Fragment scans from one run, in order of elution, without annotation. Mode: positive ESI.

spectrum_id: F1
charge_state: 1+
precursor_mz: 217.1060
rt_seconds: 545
m_z: [55.0548,69.0704,83.0496,89.0602,97.0652,97.1014,101.0599,109.1013,111.0442,111.1169,125.0961,155.0697,173.0806,217.1052]
RelativeIntensity: [13,59,19,14,7,14,12,14,54,31,22,86,88,100]

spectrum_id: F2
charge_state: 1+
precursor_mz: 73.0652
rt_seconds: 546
m_z: [52.2869,58.7529,58.9557,73.0653]
RelativeIntensity: [17,19,16,100]

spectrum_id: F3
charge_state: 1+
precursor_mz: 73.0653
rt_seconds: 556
m_z: [50.6377,51.4225,59.8703,60.2628,69.6782,73.0652]
RelativeIntensity: [15,11,13,15,14,100]

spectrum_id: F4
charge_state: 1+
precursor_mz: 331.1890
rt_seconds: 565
m_z: [91.0544,98.9843,149.0594,203.1061,223.0630,239.1779,241.1943,253.1945,267.1731,269.1888,271.2057,285.1838,313.1782,331.1874]
RelativeIntensity: [33,27,40,86,22,21,61,21,40,25,22,100,23,63]

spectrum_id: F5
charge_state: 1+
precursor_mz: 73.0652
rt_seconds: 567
m_z: [63.3592,73.0652]
RelativeIntensity: [18,100]

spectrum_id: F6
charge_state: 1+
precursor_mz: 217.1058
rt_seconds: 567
m_z: [55.0548,69.0704,83.0495,89.0603,97.1018,101.0598,111.0440,111.1167,125.0956,129.0543,155.0696,156.0728,173.0802,217.1047]
RelativeIntensity: [5,45,15,5,5,8,39,29,5,4,90,5,79,100]

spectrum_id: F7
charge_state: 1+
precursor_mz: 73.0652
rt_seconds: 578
m_z: [56.0501,56.1105,70.5877,73.0651]
RelativeIntensity: [17,12,13,100]

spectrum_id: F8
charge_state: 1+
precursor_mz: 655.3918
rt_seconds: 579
m_z: [107.0333,187.1118,222.1545,315.1959,323.1971,324.2011,337.1764,338.1790,339.1864,341.2079,370.4355]
RelativeIntensity: [3,15,4,6,100,13,8,5,12,63,4]

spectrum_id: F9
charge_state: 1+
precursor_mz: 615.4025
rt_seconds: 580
m_z: [187.1113,188.1150,255.2105,269.1888,301.1411,301.2167,315.1940,316.1980,339.2868]
RelativeIntensity: [69,6,3,6,7,14,100,16,12]

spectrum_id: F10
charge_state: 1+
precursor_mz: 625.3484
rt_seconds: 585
m_z: [95.0858,185.0959,187.1110,265.1577,266.1626,267.1733,269.1893,275.2007,283.1681,284.1711,311.1634,313.1808,315.1944,324.6538]
RelativeIntensity: [5,12,43,36,5,20,6,4,100,9,36,5,42,4]

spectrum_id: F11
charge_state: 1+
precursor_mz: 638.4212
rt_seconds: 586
m_z: [75.0267,117.0732,187.1116,265.1579,267.1730,283.1683,284.1723,311.1627,312.1655,315.1950]
RelativeIntensity: [11,6,4,23,15,74,10,100,10,5]

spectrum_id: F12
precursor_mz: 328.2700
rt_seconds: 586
m_z: [75.0265,93.0368,98.9841,117.0729,223.1105,265.1577,266.1604,267.1735,283.1681,284.1712,286.2186,304.2289,311.1627,312.1667]
RelativeIntensity: [100,28,7,28,4,31,5,15,77,13,14,19,41,7]

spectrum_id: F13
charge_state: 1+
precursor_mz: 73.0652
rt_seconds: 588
m_z: [55.9801,73.0654]
RelativeIntensity: [27,100]

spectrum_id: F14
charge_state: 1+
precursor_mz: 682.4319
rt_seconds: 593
m_z: [147.0804,187.1112,188.1144,211.1478,253.1951,269.1894,275.1642,291.1580,297.1834,313.1791,315.1936,316.1985,331.1900,368.2560]
RelativeIntensity: [15,52,8,22,19,22,16,8,39,8,100,24,16,33]

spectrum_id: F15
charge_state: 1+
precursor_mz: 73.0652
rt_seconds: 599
m_z: [51.9823,52.5873,63.2613,73.0653]
RelativeIntensity: [13,12,12,100]

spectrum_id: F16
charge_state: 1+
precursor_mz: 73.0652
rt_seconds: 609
m_z: [56.0500,65.9287,69.5749,73.0651]
RelativeIntensity: [17,14,16,100]

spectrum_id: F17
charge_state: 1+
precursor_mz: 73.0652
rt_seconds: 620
m_z: [52.2410,53.4154,61.3517,66.0569,66.4245,68.6503,73.0653]
RelativeIntensity: [14,15,14,13,17,16,100]

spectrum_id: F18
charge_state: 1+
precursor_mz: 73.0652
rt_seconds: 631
m_z: [50.4296,53.4128,63.0693,73.0651]
RelativeIntensity: [32,31,36,100]

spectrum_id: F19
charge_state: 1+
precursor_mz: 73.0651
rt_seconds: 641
m_z: [53.4151,54.3650,64.5274,65.2772,66.9400,71.0562,73.0652]
RelativeIntensity: [39,40,37,38,36,36,100]

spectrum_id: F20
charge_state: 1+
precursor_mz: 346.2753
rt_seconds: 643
m_z: [75.0265,76.0261,93.0368,117.0729,230.2107,242.2287,286.2186,287.2211,304.2290,305.2317]
RelativeIntensity: [100,3,22,20,4,4,50,7,49,7]

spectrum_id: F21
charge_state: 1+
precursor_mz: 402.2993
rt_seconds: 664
m_z: [283.1681,284.1716,339.2300,340.2326]
RelativeIntensity: [100,16,21,3]

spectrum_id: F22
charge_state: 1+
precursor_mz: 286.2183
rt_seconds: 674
m_z: [69.0705,75.0266,111.1168,121.9943,123.1168,147.0808,197.1320,198.1719,271.1514]
RelativeIntensity: [46,100,67,46,59,74,88,50,53]

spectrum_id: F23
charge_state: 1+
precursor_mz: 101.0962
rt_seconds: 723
m_z: [58.0657,59.0610,74.0969,91.0799]
RelativeIntensity: [36,100,27,17]

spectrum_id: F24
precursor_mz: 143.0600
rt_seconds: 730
m_z: [51.9708,69.0452,72.9172,75.0265,93.0370,107.0714,143.0630]
RelativeIntensity: [4,38,4,19,8,4,100]

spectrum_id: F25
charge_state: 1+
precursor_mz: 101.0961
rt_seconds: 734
m_z: [50.3234,51.8851,59.0609,63.8321,74.0967,76.6230,83.0499,89.2650,90.2763,96.3008]
RelativeIntensity: [18,17,100,19,45,20,20,19,26,20]

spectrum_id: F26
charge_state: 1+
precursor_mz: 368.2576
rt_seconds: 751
m_z: [82.0461,95.0614,113.9338,181.7799,279.1575,291.6805,317.2160,328.2658,336.3237,341.3028,346.2764,359.3135,368.2570]
RelativeIntensity: [6,6,7,7,9,7,7,32,29,13,35,38,100]

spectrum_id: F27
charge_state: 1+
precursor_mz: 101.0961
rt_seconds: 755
m_z: [50.8011,55.2698,57.7509,58.0658,59.0610,74.0970]
RelativeIntensity: [10,11,10,26,100,20]

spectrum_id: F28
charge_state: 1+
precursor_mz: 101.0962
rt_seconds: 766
m_z: [58.0658,59.0611,74.0970,95.0997]
RelativeIntensity: [22,100,17,16]

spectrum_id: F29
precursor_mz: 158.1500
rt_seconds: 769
m_z: [65.0264,102.0916,124.8763,158.1535]
RelativeIntensity: [5,24,6,100]

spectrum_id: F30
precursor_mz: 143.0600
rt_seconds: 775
m_z: [51.9772,69.0452,75.0265,123.8711,143.0631]
RelativeIntensity: [5,43,14,5,100]

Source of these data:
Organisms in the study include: Bacteria, Fungi
MS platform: Q Exactive Plus
This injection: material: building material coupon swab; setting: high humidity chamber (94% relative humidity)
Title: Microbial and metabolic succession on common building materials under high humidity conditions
